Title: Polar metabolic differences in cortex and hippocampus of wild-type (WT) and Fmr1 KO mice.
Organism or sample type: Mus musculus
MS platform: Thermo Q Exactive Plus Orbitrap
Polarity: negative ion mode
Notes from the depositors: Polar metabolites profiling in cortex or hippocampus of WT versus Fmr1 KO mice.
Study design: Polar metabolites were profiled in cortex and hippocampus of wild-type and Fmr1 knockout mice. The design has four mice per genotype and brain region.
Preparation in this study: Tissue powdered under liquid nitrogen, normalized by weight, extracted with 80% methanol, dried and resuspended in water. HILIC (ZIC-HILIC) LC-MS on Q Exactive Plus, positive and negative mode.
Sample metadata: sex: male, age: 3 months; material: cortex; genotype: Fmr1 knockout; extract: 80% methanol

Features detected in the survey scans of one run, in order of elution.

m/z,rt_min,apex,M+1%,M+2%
107.024,14.97,1.0e5,-,-
150.066,14.97,9.7e4,-,-
147.067,14.97,9.6e4,-,-
175.062,14.97,8.8e4,-,-
162.066,14.97,8.8e4,-,-
123.055,14.97,8.6e4,-,-
186.078,14.97,8.0e4,-,-
149.046,14.97,7.8e4,-,-
187.062,14.97,7.4e4,-,-
173.046,14.97,6.7e4,-,-
172.062,14.97,6.4e4,-,-
133.040,14.97,6.4e4,-,-
177.077,14.97,6.3e4,-,-
198.078,14.97,6.1e4,-,-
93.008,14.97,6.1e4,-,-
146.035,14.97,6.0e4,-,-
202.073,14.97,6.0e4,-,-
160.051,14.97,5.8e4,-,-
146.071,14.97,5.8e4,-,-
144.056,14.97,5.6e4,-,-
116.024,14.97,4.9e4,-,-
201.077,14.97,4.8e4,-,-
216.089,14.97,4.6e4,-,-
164.046,14.97,4.6e4,-,-
135.055,14.97,4.3e4,-,-
188.057,14.97,4.1e4,-,-
138.030,14.97,4.1e4,-,-
184.062,14.97,4.0e4,-,-
114.018,14.97,4.0e4,-,-
138.066,14.97,3.9e4,-,-
190.073,14.97,3.8e4,-,-
174.066,14.97,3.8e4,-,-
158.046,14.97,3.5e4,-,-
150.030,14.97,3.2e4,-,-
99.019,14.97,3.2e4,-,-
136.051,15.00,1.9e5,-,-
105.045,15.00,1.3e5,-,-
90.008,15.00,1.3e5,-,-
108.019,15.00,1.2e5,-,-
124.050,15.00,1.1e5,-,-
